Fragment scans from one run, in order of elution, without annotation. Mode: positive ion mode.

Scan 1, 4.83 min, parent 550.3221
**Abundant (>30%)** 184.0728 381.3135 399.3227
**Less abundant (5-30%)** 104.1051 213.1598 382.3161 400.3262 417.3343 418.3356 479.2779

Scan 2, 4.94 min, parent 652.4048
**Abundant (>30%)** 141.0165 177.1614 187.1442 189.1625 199.1487 201.1620 203.1793 219.1768 423.3256 441.3351

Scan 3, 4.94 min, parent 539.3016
**Abundant (>30%)** 184.0720 187.1470 189.1617 233.1532
**Less abundant (5-30%)** 161.1325 173.1305 175.1488 201.1630 219.1391 247.1666

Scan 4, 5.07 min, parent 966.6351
**Abundant (>30%)** 464.2813 465.2851
**Less abundant (5-30%)** 462.2653 466.2835 482.2925 483.2981 500.3025 501.3062
**Low abundance (<5%)** 339.2656 414.3028

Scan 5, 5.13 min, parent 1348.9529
**Abundant (>30%)** 414.2978 432.3083 450.3194
**Less abundant (5-30%)** 415.3011 433.3119 451.3228 899.6339 900.6411
**Low abundance (<5%)** 452.3270

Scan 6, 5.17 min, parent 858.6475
**Abundant (>30%)** 356.2928
**Less abundant (5-30%)** 339.2670 357.2960 374.3039 392.3140
**Low abundance (<5%)** 321.2538 340.2726 358.3012 375.3059 393.3170

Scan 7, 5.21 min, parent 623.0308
**Abundant (>30%)** 477.9901 540.0065 558.0163 623.0329
**Less abundant (5-30%)** 331.9532 393.9680 415.9717 455.9856 475.9945 541.0075

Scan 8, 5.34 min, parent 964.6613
**Abundant (>30%)** 414.3018 427.3198 445.3276 464.2787 466.2943 482.2906
**Less abundant (5-30%)** 413.3030 431.3130 467.3021 484.3624

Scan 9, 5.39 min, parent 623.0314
**Abundant (>30%)** 477.9895 540.0062 558.0187 623.0339
**Less abundant (5-30%)** 141.0176 393.9721 413.9774 415.9721 455.9881 475.9951

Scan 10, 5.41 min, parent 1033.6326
**Abundant (>30%)** 184.0716 463.2856 464.2886 481.2961 482.2990 518.3207
**Less abundant (5-30%)** 401.3391 462.2629 465.2866 519.3267

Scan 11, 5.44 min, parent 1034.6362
**Abundant (>30%)** 184.0720 463.2852 464.2857 481.2965 518.3223
**Less abundant (5-30%)** 401.3409 462.2651 465.2886 482.2997 519.3245

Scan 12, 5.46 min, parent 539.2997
**Abundant (>30%)** 184.0713 459.3430
**Less abundant (5-30%)** 441.3311 442.3365 460.3470
**Low abundance (<5%)** 124.9986 177.1629 189.1608 203.1429 477.3507

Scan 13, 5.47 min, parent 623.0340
**Abundant (>30%)** 477.9881 540.0081 558.0169 623.0321
**Less abundant (5-30%)** 331.9524 393.9699 413.9759 415.9688 455.9857 475.9918

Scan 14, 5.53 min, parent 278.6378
**Abundant (>30%)** 149.0177 167.0223 184.0743 190.9613
**Less abundant (5-30%)** 104.1013 107.0858 112.9868 216.9757 228.9768 233.1339

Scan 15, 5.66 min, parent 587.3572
**Abundant (>30%)** 184.0735 203.1407 243.1724 587.3585
**Less abundant (5-30%)** 217.1594 240.0977 244.1805 255.1734 393.3125 411.3207

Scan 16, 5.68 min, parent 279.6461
**Abundant (>30%)** 184.0719 216.9771 240.1000
**Less abundant (5-30%)** 104.1059 124.9981 149.0211 181.0276 190.9605 228.9763 258.0373

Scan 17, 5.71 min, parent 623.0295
**Abundant (>30%)** 477.9891 540.0052 623.0310
**Less abundant (5-30%)** 331.9548 393.9692 413.9731 415.9701 455.9845 475.9932 558.0156

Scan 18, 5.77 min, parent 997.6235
**Abundant (>30%)** 184.0714 520.3373 544.3377 545.3408
**Less abundant (5-30%)** 104.1052 483.2483 502.3304 521.3439 542.3160 543.3226

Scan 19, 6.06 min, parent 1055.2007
**Abundant (>30%)** 522.3535 544.3348 545.3385
**Less abundant (5-30%)** 104.1045 184.0710 485.2633 523.3581 532.3369 1043.7034 1044.7140

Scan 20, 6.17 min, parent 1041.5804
**Abundant (>30%)** 177.1623 233.1528 423.3248
**Less abundant (5-30%)** 187.1465 189.1637 203.1782 247.1675 341.2444 424.3252 522.3507

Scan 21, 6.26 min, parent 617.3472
**Abundant (>30%)** 177.1617 184.0704 337.1073 339.2873 355.1161 423.3282 424.3268 435.0902 535.1758 540.0031

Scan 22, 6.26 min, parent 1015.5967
**Abundant (>30%)** 421.2317
**Less abundant (5-30%)** 184.0706 341.3043 399.2510 422.2450 504.3141 520.3399 536.3646 617.3475 617.8484

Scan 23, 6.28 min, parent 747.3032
**Abundant (>30%)** 421.2308
**Less abundant (5-30%)** 184.0717 321.1425 422.2350
**Low abundance (<5%)** 146.9804 203.0440 221.0538 322.1441 423.2367

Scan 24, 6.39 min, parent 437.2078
**Abundant (>30%)** 240.9986 297.0643 315.0708 353.1251
**Less abundant (5-30%)** 195.0073 271.0843 297.0079 371.0031 409.1917 427.0640

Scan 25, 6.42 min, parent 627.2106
**Abundant (>30%)** 301.1399
**Less abundant (5-30%)** 302.1424 349.0553 624.0335
**Low abundance (<5%)** 184.0711 350.0610

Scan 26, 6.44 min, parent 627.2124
**Abundant (>30%)** 301.1393
**Less abundant (5-30%)** 302.1399 349.0573
**Low abundance (<5%)** 184.0715

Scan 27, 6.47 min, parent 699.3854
**Abundant (>30%)** 421.2310
**Less abundant (5-30%)** 146.9818 184.0722 321.1425 422.2336
**Low abundance (<5%)** 203.0438 221.0565 322.1446 423.2430

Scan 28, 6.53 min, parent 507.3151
**Abundant (>30%)** 135.1131 147.1150 161.1313 173.1342 175.1436 184.0714 187.1424 189.1584 201.1624 215.1775

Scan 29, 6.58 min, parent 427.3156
**Abundant (>30%)** 427.3180
**Less abundant (5-30%)** 100.0692 107.0822 135.1153 149.1257 151.0742 175.1507 184.0791 225.1518 311.2025

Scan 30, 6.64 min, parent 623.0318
**Abundant (>30%)** 327.0760 477.9860 540.0079 558.0200 623.0330
**Less abundant (5-30%)** 149.0230 301.1390 393.9727 455.9865 475.9935

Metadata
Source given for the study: animalia
Mass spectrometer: maXis
Preparation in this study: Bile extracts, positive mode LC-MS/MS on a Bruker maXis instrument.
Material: bile
Method: positive mode LC-MS/MS, maXis
Study: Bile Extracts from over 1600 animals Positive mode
